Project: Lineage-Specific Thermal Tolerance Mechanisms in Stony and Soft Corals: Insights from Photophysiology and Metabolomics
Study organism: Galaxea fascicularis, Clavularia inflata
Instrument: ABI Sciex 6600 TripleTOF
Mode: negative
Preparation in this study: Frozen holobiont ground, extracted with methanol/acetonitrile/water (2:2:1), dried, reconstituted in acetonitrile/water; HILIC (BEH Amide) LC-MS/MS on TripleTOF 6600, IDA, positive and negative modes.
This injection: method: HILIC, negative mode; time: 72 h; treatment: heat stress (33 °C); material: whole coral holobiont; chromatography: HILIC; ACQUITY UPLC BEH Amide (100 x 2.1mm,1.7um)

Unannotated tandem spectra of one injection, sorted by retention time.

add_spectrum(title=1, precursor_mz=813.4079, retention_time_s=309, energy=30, mz_array=np.array([679.3084, 725.3786, 769.4094, 813.4163]), intensity_array=np.array([4, 1, 6, 100]))

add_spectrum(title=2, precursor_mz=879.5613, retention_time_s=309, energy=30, mz_array=np.array([879.4576, 879.5776]), intensity_array=np.array([4, 100]))

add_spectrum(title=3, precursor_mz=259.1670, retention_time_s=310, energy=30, mz_array=np.array([126.0955]), intensity_array=np.array([100]))

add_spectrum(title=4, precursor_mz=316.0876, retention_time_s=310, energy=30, mz_array=np.array([61.9888, 158.0817]), intensity_array=np.array([100, 1]))

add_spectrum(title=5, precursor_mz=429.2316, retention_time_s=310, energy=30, mz_array=np.array([59.0137, 61.9898, 130.0868, 181.0859, 394.1935, 394.2102, 411.2086]), intensity_array=np.array([4, 100, 16, 6, 5, 19, 24]))

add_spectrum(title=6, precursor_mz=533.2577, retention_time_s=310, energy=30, mz_array=np.array([489.2292, 503.2342, 533.2640]), intensity_array=np.array([87, 53, 100]))

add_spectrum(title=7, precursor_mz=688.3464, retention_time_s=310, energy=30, mz_array=np.array([600.3098, 628.3587, 628.3735, 644.3474, 670.3626, 688.3462]), intensity_array=np.array([9, 3, 9, 13, 13, 100]))

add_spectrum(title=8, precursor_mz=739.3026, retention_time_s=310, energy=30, mz_array=np.array([695.2853, 721.2742, 739.3093]), intensity_array=np.array([100, 7, 87]))

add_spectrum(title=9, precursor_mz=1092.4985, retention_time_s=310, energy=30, mz_array=np.array([1092.4324, 1092.4456, 1092.4612, 1092.4906, 1092.5199, 1092.5878]), intensity_array=np.array([4, 10, 4, 44, 100, 6]))

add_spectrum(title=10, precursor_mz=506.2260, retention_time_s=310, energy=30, mz_array=np.array([202.0576, 250.1236, 354.2069, 399.9732, 443.2448, 462.2066, 506.2233]), intensity_array=np.array([19, 7, 25, 36, 28, 67, 100]))

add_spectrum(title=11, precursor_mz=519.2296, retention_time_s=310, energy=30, mz_array=np.array([265.1460, 457.1913, 475.2065]), intensity_array=np.array([100, 28, 57]))

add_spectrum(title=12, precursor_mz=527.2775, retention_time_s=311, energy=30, mz_array=np.array([227.1463, 483.2289, 483.2567, 483.2798, 497.2748]), intensity_array=np.array([17, 50, 100, 38, 70]))

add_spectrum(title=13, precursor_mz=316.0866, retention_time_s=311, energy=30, mz_array=np.array([59.0191, 61.9886, 135.0293, 183.0957]), intensity_array=np.array([5, 100, 3, 4]))

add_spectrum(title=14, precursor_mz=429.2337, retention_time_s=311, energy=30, mz_array=np.array([59.0169, 61.9894, 394.1940, 394.2127]), intensity_array=np.array([10, 100, 95, 25]))

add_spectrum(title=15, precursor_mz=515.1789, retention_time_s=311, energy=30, mz_array=np.array([253.0930, 261.0781, 451.1742, 471.2304, 515.1843]), intensity_array=np.array([32, 11, 14, 19, 100]))

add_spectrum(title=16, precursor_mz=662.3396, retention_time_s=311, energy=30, mz_array=np.array([662.3039, 662.3271, 662.3431, 662.3920]), intensity_array=np.array([73, 100, 13, 67]))

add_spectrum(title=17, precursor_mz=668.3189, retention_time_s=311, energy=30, mz_array=np.array([302.1902, 338.1429, 668.3205]), intensity_array=np.array([7, 7, 100]))

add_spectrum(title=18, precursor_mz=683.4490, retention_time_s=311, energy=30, mz_array=np.array([665.3628, 683.4486]), intensity_array=np.array([1, 100]))

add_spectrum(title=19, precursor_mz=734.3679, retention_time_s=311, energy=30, mz_array=np.array([603.2912, 603.3156]), intensity_array=np.array([96, 100]))

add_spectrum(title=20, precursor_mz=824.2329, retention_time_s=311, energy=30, mz_array=np.array([824.1418, 824.2070, 824.2373, 824.2611]), intensity_array=np.array([43, 39, 100, 78]))

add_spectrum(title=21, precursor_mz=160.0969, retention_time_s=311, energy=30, mz_array=np.array([59.0105]), intensity_array=np.array([100]))

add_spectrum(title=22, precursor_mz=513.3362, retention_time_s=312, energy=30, mz_array=np.array([295.2192, 469.2318, 469.2455, 469.3412]), intensity_array=np.array([40, 50, 75, 100]))

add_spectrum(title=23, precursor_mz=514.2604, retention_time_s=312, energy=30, mz_array=np.array([157.1360, 254.1272, 272.1341, 285.1869, 302.1224, 312.1244, 329.1615, 386.1960, 386.2148, 470.2781, 514.2603]), intensity_array=np.array([1, 1, 3, 1, 1, 1, 1, 1, 1, 1, 100]))

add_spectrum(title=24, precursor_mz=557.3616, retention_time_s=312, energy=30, mz_array=np.array([145.0963, 172.1122, 513.2607, 513.2894, 513.3107, 513.3394, 539.2360]), intensity_array=np.array([3, 4, 7, 7, 11, 100, 5]))

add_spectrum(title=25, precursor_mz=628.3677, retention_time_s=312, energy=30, mz_array=np.array([100.9867, 182.0532, 238.1498, 443.2477, 443.2653, 443.2834, 444.2909, 458.3013, 515.3309, 584.3659, 584.3998, 598.3983, 628.3678]), intensity_array=np.array([3, 1, 5, 16, 19, 3, 7, 6, 12, 7, 7, 9, 100]))

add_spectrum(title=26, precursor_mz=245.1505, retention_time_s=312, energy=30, mz_array=np.array([74.0247]), intensity_array=np.array([100]))

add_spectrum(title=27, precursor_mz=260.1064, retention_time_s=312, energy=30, mz_array=np.array([58.0299, 89.0213, 97.0404, 113.9989, 131.0230, 140.1211, 145.0956, 155.0858, 157.0797, 182.1356, 218.0943, 226.1125]), intensity_array=np.array([4, 9, 14, 20, 11, 22, 74, 100, 41, 13, 70, 21]))

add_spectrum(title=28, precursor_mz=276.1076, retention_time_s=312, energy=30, mz_array=np.array([59.0143, 73.0343, 172.0974]), intensity_array=np.array([90, 100, 77]))

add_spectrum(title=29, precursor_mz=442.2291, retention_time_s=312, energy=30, mz_array=np.array([114.0551, 130.0637, 144.0805, 145.0996, 160.0723, 188.0616, 200.0631, 283.1437, 322.0993, 327.1624, 380.3067, 398.1916, 398.2106, 412.2225]), intensity_array=np.array([38, 76, 34, 76, 89, 19, 40, 12, 63, 51, 27, 28, 91, 100]))

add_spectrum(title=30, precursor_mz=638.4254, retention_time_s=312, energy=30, mz_array=np.array([242.1664, 638.4301]), intensity_array=np.array([2, 100]))

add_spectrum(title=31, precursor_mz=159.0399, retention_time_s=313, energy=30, mz_array=np.array([41.9987, 59.0153]), intensity_array=np.array([19, 100]))

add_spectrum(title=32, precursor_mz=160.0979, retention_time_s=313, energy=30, mz_array=np.array([59.0132]), intensity_array=np.array([100]))

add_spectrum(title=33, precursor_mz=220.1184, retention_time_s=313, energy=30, mz_array=np.array([59.0143]), intensity_array=np.array([100]))

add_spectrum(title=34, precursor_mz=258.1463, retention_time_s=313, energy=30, mz_array=np.array([61.9889]), intensity_array=np.array([100]))

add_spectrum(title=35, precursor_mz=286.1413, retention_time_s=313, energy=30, mz_array=np.array([88.0401, 243.0884]), intensity_array=np.array([60, 100]))

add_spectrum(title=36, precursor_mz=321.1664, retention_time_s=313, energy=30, mz_array=np.array([60.9918, 74.0244, 100.0180, 101.0256, 141.0661, 160.0180, 229.1206, 231.0491]), intensity_array=np.array([52, 81, 50, 100, 66, 21, 50, 17]))

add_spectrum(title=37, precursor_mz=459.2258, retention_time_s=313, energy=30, mz_array=np.array([226.1269, 380.1816, 429.2104, 459.2203]), intensity_array=np.array([31, 13, 100, 30]))

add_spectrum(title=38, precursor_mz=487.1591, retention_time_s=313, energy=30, mz_array=np.array([152.9946, 171.0999, 241.0082, 241.0313, 315.0432, 443.2206, 457.2347, 487.1526]), intensity_array=np.array([15, 21, 37, 18, 7, 75, 59, 100]))

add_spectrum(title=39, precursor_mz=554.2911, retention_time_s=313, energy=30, mz_array=np.array([439.2608, 554.2899]), intensity_array=np.array([10, 100]))

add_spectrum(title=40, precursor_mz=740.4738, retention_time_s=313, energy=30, mz_array=np.array([740.3721, 740.4686]), intensity_array=np.array([7, 100]))

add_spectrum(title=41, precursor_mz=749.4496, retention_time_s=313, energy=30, mz_array=np.array([749.3513, 749.4531]), intensity_array=np.array([4, 100]))

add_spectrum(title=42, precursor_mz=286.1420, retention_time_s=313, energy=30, mz_array=np.array([57.9780, 71.0127, 185.0935]), intensity_array=np.array([100, 55, 67]))

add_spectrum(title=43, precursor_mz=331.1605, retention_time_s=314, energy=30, mz_array=np.array([61.9911, 87.9888]), intensity_array=np.array([84, 100]))

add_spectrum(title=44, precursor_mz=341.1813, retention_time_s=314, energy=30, mz_array=np.array([114.0617]), intensity_array=np.array([100]))

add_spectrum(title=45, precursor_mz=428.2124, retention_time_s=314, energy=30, mz_array=np.array([130.0656, 134.0494, 143.1218, 144.1182, 160.0718, 186.1264, 214.1940, 313.1382, 384.2906, 428.2109]), intensity_array=np.array([5, 100, 6, 8, 6, 6, 14, 4, 14, 10]))

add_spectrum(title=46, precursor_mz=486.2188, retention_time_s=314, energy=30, mz_array=np.array([188.1065, 442.1951, 442.2246]), intensity_array=np.array([7, 100, 20]))

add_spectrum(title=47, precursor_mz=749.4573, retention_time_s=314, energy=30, mz_array=np.array([749.4633]), intensity_array=np.array([100]))

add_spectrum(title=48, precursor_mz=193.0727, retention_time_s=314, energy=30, mz_array=np.array([71.0133]), intensity_array=np.array([100]))

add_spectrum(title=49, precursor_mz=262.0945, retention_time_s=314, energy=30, mz_array=np.array([57.0359, 89.0099, 99.0459, 100.9729, 154.0494, 156.0753, 200.0577]), intensity_array=np.array([20, 41, 43, 100, 32, 32, 37]))

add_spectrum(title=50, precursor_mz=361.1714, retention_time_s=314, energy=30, mz_array=np.array([115.0891, 200.1411, 257.1700, 269.1616, 301.1481, 313.1505, 331.1551]), intensity_array=np.array([39, 13, 44, 90, 64, 16, 100]))

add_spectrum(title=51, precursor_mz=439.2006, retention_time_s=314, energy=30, mz_array=np.array([175.0051, 179.0846, 179.0919, 185.0955, 227.0823, 439.2004]), intensity_array=np.array([45, 30, 45, 100, 51, 71]))

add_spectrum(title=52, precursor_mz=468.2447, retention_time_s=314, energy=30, mz_array=np.array([114.0549, 170.0927, 282.0497, 438.2343]), intensity_array=np.array([10, 62, 32, 100]))

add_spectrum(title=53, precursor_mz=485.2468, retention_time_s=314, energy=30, mz_array=np.array([166.0567, 184.0730, 187.0244, 201.0932, 258.1318, 300.1785, 326.1473, 335.1251, 424.2244, 455.2353, 467.2320, 485.2463]), intensity_array=np.array([12, 8, 8, 3, 16, 17, 14, 4, 8, 8, 17, 100]))

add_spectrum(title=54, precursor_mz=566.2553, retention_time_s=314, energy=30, mz_array=np.array([516.2264, 534.2316, 534.2620, 566.2537]), intensity_array=np.array([6, 100, 8, 57]))

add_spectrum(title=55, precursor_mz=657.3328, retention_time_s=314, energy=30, mz_array=np.array([613.3168, 613.3498, 657.3241]), intensity_array=np.array([9, 18, 100]))

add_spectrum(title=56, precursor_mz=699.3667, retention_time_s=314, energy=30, mz_array=np.array([332.9784, 699.3732]), intensity_array=np.array([3, 100]))

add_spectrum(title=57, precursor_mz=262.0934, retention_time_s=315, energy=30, mz_array=np.array([200.0538]), intensity_array=np.array([100]))

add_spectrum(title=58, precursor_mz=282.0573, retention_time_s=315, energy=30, mz_array=np.array([80.9490, 132.0616, 139.0507, 154.0451, 167.0799]), intensity_array=np.array([8, 10, 71, 21, 100]))

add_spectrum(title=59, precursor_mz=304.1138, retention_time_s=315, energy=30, mz_array=np.array([61.9889, 99.0040, 142.9837, 158.0894, 188.1074, 244.0947]), intensity_array=np.array([31, 10, 100, 62, 27, 77]))

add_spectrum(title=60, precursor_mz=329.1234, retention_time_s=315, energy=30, mz_array=np.array([114.0002, 248.9763]), intensity_array=np.array([68, 100]))
